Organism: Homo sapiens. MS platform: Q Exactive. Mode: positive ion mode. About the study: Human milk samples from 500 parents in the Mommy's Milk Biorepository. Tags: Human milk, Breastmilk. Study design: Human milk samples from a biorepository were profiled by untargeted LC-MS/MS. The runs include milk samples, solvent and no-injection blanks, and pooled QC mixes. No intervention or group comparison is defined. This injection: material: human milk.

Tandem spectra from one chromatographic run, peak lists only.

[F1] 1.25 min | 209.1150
peak_mz: 80.9481 81.0337 83.0493 85.0285 87.0842 93.0700 94.0653 119.0856 129.0184 149.0598 150.0545 154.0739 164.0711 190.0861 191.0706 191.0817 191.1181 192.0653 192.1020 193.0971 201.0068 209.1149
relative abundance: 10 9 8 7 7 10 10 7 6 7 7 7 9 11 7 10 8 11 15 9 7 100

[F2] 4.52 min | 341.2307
peak_mz: 54.0382 61.0270 80.9480 85.0286 86.0244 90.9767 91.0392 137.0605 202.8429 221.1180 341.2296
relative abundance: 4 5 15 6 5 15 4 5 6 6 100

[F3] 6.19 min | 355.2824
peak_mz: 60.0448 60.0571 91.8929 95.0857 133.0651 133.1009 143.9616 251.9874 258.2901 263.2378 264.1085 278.9485 295.8817 349.2267 355.2822
relative abundance: 13 6 20 8 13 7 7 9 7 11 7 7 8 8 100
